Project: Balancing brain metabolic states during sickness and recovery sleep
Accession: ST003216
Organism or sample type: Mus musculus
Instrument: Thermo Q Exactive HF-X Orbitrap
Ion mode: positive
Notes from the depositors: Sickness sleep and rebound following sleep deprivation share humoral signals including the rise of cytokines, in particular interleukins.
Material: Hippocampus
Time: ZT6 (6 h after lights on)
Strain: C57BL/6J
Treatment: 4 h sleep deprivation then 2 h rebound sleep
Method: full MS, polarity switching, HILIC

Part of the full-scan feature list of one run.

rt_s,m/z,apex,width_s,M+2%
486,641.199,1.1e6,8,-
486,212.118,8.0e5,8,-
486,197.044,7.3e5,9,-
486,112.075,5.6e5,12,-
486,73.076,4.3e5,12,-
486,395.165,4.3e5,9,-
486,195.122,4.2e5,16,-
486,98.071,3.6e5,7,-
486,250.092,3.5e5,8,-
486,196.060,2.9e5,10,-
487,121.028,1.1e6,11,-
487,151.039,3.3e5,10,-
487,212.105,2.9e5,16,-
488,314.084,9.9e5,12,-
488,132.065,5.9e5,9,-
488,123.084,3.1e5,35,-
488,261.119,2.8e5,11,-
489,102.128,1.5e6,76,-
491,212.121,7.2e5,9,-
491,176.128,4.0e5,11,-
492,144.982,1.5e6,71,-
492,176.091,1.4e6,10,-
493,212.090,1.1e6,21,-
493,104.062,2.8e5,34,-
494,192.050,6.1e6,15,-
494,135.101,3.3e6,9,-
494,385.128,3.3e6,8,5
494,210.061,2.4e6,23,-
494,174.039,1.2e6,25,-
494,362.100,3.3e5,9,-
495,308.090,2.9e6,26,-
495,86.060,1.7e6,162,-
495,193.997,9.1e5,36,-
495,90.055,5.9e5,11,-
495,148.060,5.3e5,34,-
496,132.102,4.3e6,18,-
496,263.073,3.8e6,9,-
496,134.081,1.8e6,12,-
496,364.116,9.2e5,19,-
496,240.107,3.9e5,13,-
496,279.047,3.1e5,10,-
496,209.076,2.7e5,27,-
497,176.971,2.6e6,37,-
497,187.060,1.1e6,12,-
497,223.081,9.3e5,11,-
497,169.049,7.0e5,11,-
497,120.075,4.2e5,6,-
497,193.053,3.6e5,19,-
497,205.070,3.4e5,11,-
497,376.016,2.8e5,7,-
498,125.071,2.4e6,25,-
498,118.122,2.2e6,13,-
498,290.134,1.6e6,9,-
498,97.028,9.0e5,11,-
498,212.071,7.0e5,7,-
498,298.039,6.4e5,10,-
498,309.093,3.3e5,26,-
498,233.113,2.7e5,8,-
500,574.093,7.8e5,9,-
500,168.076,7.0e5,9,-
500,198.953,5.4e5,13,-
500,233.149,5.1e5,10,-
500,384.149,3.1e5,15,-
501,265.084,2.8e6,10,8
501,194.066,1.6e6,12,-
501,360.149,1.3e6,9,-
501,95.013,1.0e6,11,-
501,480.114,7.6e5,7,-
501,199.021,5.7e5,9,-
501,391.283,4.1e5,209,-
501,220.081,3.5e5,8,-
501,113.096,2.8e5,102,-
501,360.060,2.7e5,8,-
501,106.086,2.7e5,42,-
502,162.112,5.8e6,4,-
502,78.067,1.9e6,6,-
502,213.094,1.2e6,66,-
502,122.084,9.8e5,4,-
502,101.071,6.7e5,52,-
502,146.117,6.5e5,8,-
502,156.990,5.5e5,6,-
502,168.068,5.5e5,69,-
502,129.018,5.2e5,8,-
502,383.038,4.9e5,7,-
502,112.087,4.8e5,7,-
502,124.079,4.0e5,9,-
502,203.139,4.0e5,11,-
502,97.076,3.8e5,7,-
502,85.028,3.4e5,15,-
502,622.785,3.3e5,13,-
502,470.113,3.1e5,6,-
502,280.102,3.0e5,8,-
502,156.076,2.9e5,8,-
502,117.066,2.7e5,7,-
503,148.004,2.0e6,7,-
503,296.097,1.8e6,10,-
503,84.044,9.3e5,9,-
503,361.056,7.5e5,9,-
503,304.082,5.5e5,7,-
503,284.079,3.4e5,10,-
504,107.065,5.5e6,8,-
504,170.092,4.1e6,31,-
504,245.080,2.2e6,9,-
504,124.072,2.0e6,8,-
504,212.101,1.4e6,98,-
504,773.075,8.2e5,7,-
504,141.018,7.4e5,12,-
504,398.032,5.5e5,3,-
504,523.046,5.4e5,6,-
504,161.092,3.8e5,9,-
504,301.107,3.1e5,8,-
504,304.149,3.0e5,7,-
504,320.090,3.0e5,8,-
505,276.191,8.5e5,9,-
505,495.108,6.8e5,4,-
505,620.122,4.8e5,4,-
505,250.090,4.7e5,6,-
505,745.137,4.5e5,4,-
505,810.131,3.0e5,4,-
506,104.107,5.9e6,4,-
506,167.048,5.6e6,4,-
506,241.129,4.1e6,9,-
506,124.999,8.0e5,4,-
506,247.128,5.1e5,6,-
506,552.082,4.0e5,6,-
506,250.085,3.3e5,8,-
507,170.057,5.4e6,9,-
507,108.011,1.9e6,4,-
507,98.984,8.7e5,8,-
507,212.121,8.0e5,8,-
507,195.122,4.3e5,26,-
507,205.118,4.0e5,6,-
509,191.102,4.6e6,8,-
509,126.019,2.9e6,3,-
509,751.093,2.4e6,13,-
509,126.017,2.0e6,11,-
509,634.591,9.5e5,11,-
510,442.127,2.3e6,6,-
510,697.099,1.1e6,11,-
510,327.007,7.8e5,75,-
510,689.087,6.9e5,6,-
511,258.078,6.1e6,8,-
511,258.073,5.1e6,13,-
511,126.026,1.7e6,10,-
511,86.096,1.3e6,6,-
511,768.119,1.3e6,9,-
511,814.598,1.1e6,11,-
512,258.132,2.9e6,10,-
512,174.087,1.9e6,11,-
512,258.083,1.7e6,9,-
512,233.113,1.2e6,9,-
512,169.044,7.7e5,9,-
513,876.108,2.4e6,12,30
513,518.091,2.0e6,9,-
513,240.099,1.3e6,7,-
513,813.599,1.1e6,11,-
513,469.196,1.1e6,9,-
513,378.046,1.0e6,7,-
513,689.584,9.4e5,12,-
513,752.092,8.5e5,10,-
513,71.072,4.0e5,11,-
514,127.021,5.8e6,11,-
514,361.086,5.0e6,10,-
514,283.109,3.7e6,9,-
514,393.076,2.6e6,8,-
514,252.036,1.2e6,10,-
514,280.091,1.1e6,6,-
514,126.434,8.4e5,9,-
514,140.010,8.2e5,8,-
514,71.072,6.8e5,10,-
514,166.026,5.0e5,8,-
515,261.604,4.5e6,6,-
515,108.011,4.1e6,9,-
515,336.086,4.0e6,13,-
515,515.211,3.8e6,9,-
515,98.984,3.1e6,9,-
515,127.019,2.9e6,11,-
515,256.908,2.7e6,7,-
515,86.096,1.6e6,6,-
515,759.606,7.4e5,10,-
516,259.319,2.4e6,8,-
516,126.012,1.1e6,11,-
516,126.047,8.3e5,10,-
516,115.075,6.9e5,9,-
516,125.611,6.6e5,8,-
519,131.635,2.9e6,12,-
520,230.095,5.0e6,8,-
520,343.163,3.3e6,18,-
521,215.069,3.9e6,6,-
521,186.105,1.0e6,4,-
523,72.055,2.2e6,9,-
523,463.145,9.3e5,8,-
524,132.519,5.4e6,16,-
524,264.143,3.9e6,9,-
525,87.078,2.9e6,12,-
525,65.785,1.9e6,10,-
526,479.138,6.0e6,7,-
526,94.062,1.9e6,11,-
526,87.016,1.8e6,12,-
526,65.786,1.2e6,10,-
526,238.933,1.0e6,21,-
527,115.050,2.9e6,11,-
527,91.058,2.5e6,13,-
527,87.017,1.5e6,11,-
529,695.130,4.3e6,9,-
529,87.055,1.1e6,7,-
530,131.636,5.3e6,13,-
530,349.066,2.4e6,11,-
530,666.130,1.3e6,9,-
531,426.046,1.6e6,6,-
531,260.135,8.4e5,4,-
532,655.152,1.5e6,6,-
533,83.060,5.0e6,7,-
533,110.027,3.6e6,8,-
533,261.144,3.3e6,9,-
533,308.078,2.2e6,7,-
533,255.144,2.1e6,9,-
533,519.177,1.3e6,8,-
534,291.064,2.2e6,9,-
534,113.000,1.4e6,8,-
534,91.054,1.1e6,7,-
535,77.021,4.2e6,9,-
535,309.088,4.0e6,8,-
535,233.058,4.0e6,10,-
535,189.123,3.2e6,7,-
535,120.065,1.8e6,9,-
535,245.058,1.7e6,7,-
535,524.056,1.7e6,10,-
535,290.080,1.2e6,10,-
535,210.133,1.1e6,16,-
535,77.272,5.7e5,4,-
536,615.173,5.6e6,10,-
536,542.067,4.5e6,9,-
536,77.022,3.1e6,9,-
536,73.789,1.2e6,9,-
536,100.021,1.1e6,9,-
536,122.081,1.0e6,16,-
536,76.021,4.2e5,8,-
538,162.022,2.1e6,9,-
538,142.032,1.5e6,8,-
538,176.971,1.0e6,8,-
538,150.026,7.1e5,19,-
538,166.029,5.9e5,4,-
538,166.027,5.6e5,4,-
539,428.036,1.6e6,8,-
539,358.163,1.6e6,9,-
539,308.104,1.2e6,4,-
539,213.094,6.2e5,21,-
540,146.559,2.0e6,6,-
541,130.040,4.1e6,4,-
541,136.021,2.2e6,33,-
541,147.596,2.1e6,7,-
541,130.056,2.0e6,7,-
541,170.092,1.8e6,16,-
541,130.023,1.1e6,11,-
541,454.159,1.1e6,10,-
541,130.482,1.0e6,6,-
542,131.047,3.6e6,10,-
542,112.039,1.2e6,11,-
542,85.041,9.5e5,6,-
543,330.072,3.6e6,11,-
543,346.046,1.1e6,14,-
543,144.982,7.0e5,10,-
543,163.075,5.5e5,16,-
544,133.060,5.7e6,10,-
544,84.038,1.8e6,10,-
544,104.078,1.2e6,3,-
544,172.060,1.2e6,8,-
545,104.078,3.4e6,3,-
545,169.058,1.9e6,7,-
545,84.046,1.1e6,6,-
546,154.074,6.1e6,9,-
546,147.074,3.8e6,6,-
546,85.028,2.2e6,11,-
546,105.067,1.9e6,4,-
546,360.149,1.8e6,9,-
546,131.034,1.8e6,8,-
546,367.149,1.8e6,8,-
546,190.118,1.4e6,8,-
546,425.043,1.0e6,9,-
546,136.063,5.7e5,9,-
546,89.055,4.6e5,7,-
548,148.046,6.3e6,11,-
548,148.055,2.2e6,10,-
548,148.065,1.9e6,8,-
548,490.175,1.5e6,7,-
548,295.113,1.3e6,4,-
548,351.032,9.2e5,6,-
548,129.091,9.2e5,23,-
549,80.049,6.1e6,12,-
549,170.042,1.5e6,4,-
550,128.070,3.6e6,9,-
550,82.065,3.0e6,11,-
551,105.067,4.3e6,8,-
551,184.092,3.9e6,4,-
551,68.049,2.9e6,7,-
551,206.055,2.5e6,10,-
551,207.133,1.5e6,7,-
551,104.380,5.4e5,4,-
551,212.119,4.9e5,9,-
551,103.762,4.9e5,6,-
551,144.982,4.5e5,9,-
551,129.110,3.8e5,11,-
552,184.068,5.7e6,9,-
552,315.157,2.8e6,11,-
552,491.155,7.7e5,7,-
552,768.121,6.9e5,4,-
552,256.092,4.9e5,7,-
553,90.055,5.9e6,12,-
553,427.105,1.4e6,7,-
553,87.050,9.9e5,7,-
553,491.076,5.8e5,4,-
553,238.942,5.0e5,11,-
554,125.000,4.7e6,14,-
554,326.021,3.4e6,8,-
554,185.070,3.4e6,12,-
554,389.120,7.5e5,4,-
555,395.160,1.4e6,8,-
555,245.113,7.5e5,8,-
555,123.117,5.6e5,11,-
555,166.026,4.6e5,10,-
555,222.028,4.5e5,6,-
555,184.801,4.3e5,14,-
556,279.118,3.4e6,8,-
556,176.039,8.4e5,8,-
558,184.053,6.0e6,13,-
558,184.079,4.4e6,12,-
558,399.128,3.3e6,8,-
558,86.096,2.7e6,10,-
558,184.080,2.4e6,6,-
558,176.062,1.8e6,10,-
558,184.091,1.8e6,9,-
558,423.073,1.5e6,8,-
558,158.029,9.0e5,11,-
558,314.146,7.1e5,18,-
558,195.122,5.2e5,8,-
558,359.120,5.2e5,7,-
558,544.456,4.2e5,53,-
558,372.099,3.7e5,16,-
559,76.039,6.2e6,3,-
559,70.029,3.8e6,4,-
559,184.054,2.0e6,14,-
559,455.063,1.7e6,8,-
559,158.040,1.2e6,4,-
559,116.070,9.4e5,12,-
560,98.023,5.5e6,9,-
560,144.065,4.2e6,9,-
560,351.102,2.6e6,8,-
560,138.058,1.8e6,9,-
560,184.064,1.3e6,8,-
560,193.082,1.3e6,9,-
560,646.173,9.7e5,7,-
560,98.060,9.2e5,8,-
560,184.088,8.5e5,10,-
560,453.099,7.8e5,8,-
560,99.007,5.0e5,9,-
560,241.154,4.6e5,99,-
560,140.034,2.9e5,8,-
561,171.112,4.8e6,80,-
561,238.044,3.7e6,9,-
561,177.052,3.3e6,9,-
561,198.052,3.0e6,8,-
561,373.084,1.6e6,10,-
561,439.103,1.5e6,8,-
561,162.058,1.4e6,10,-
561,320.036,1.1e6,8,-
561,242.059,8.2e5,9,-
561,157.060,8.0e5,9,-
561,111.055,7.0e5,12,-
561,488.393,5.6e5,44,-
561,130.086,4.1e5,8,-
562,110.057,6.1e6,9,-
562,139.055,6.0e6,9,-
562,251.086,4.4e6,9,-
562,70.029,3.1e6,4,-
562,83.060,2.8e6,10,-
562,135.041,1.6e6,9,-
562,314.102,8.5e5,4,-
562,405.019,7.5e5,8,-
562,176.736,7.4e5,9,-
562,175.378,6.7e5,8,-
562,175.071,6.7e5,9,-
562,159.042,6.6e5,9,-
562,134.497,5.0e5,9,-
562,427.149,4.6e5,8,-
562,183.349,4.5e5,16,-
562,430.086,3.7e5,22,-
563,134.057,3.3e6,6,-
563,176.049,3.0e6,9,-
563,134.042,2.1e6,7,-
563,214.011,1.9e6,10,-
563,176.046,1.5e6,9,-
563,134.049,1.1e6,7,-
563,79.043,8.7e5,7,-
563,285.104,8.2e5,9,-
563,92.046,6.4e5,8,-
563,310.008,5.5e5,7,-
563,149.117,5.2e5,18,-
563,134.073,5.1e5,7,-
563,263.049,4.8e5,14,-
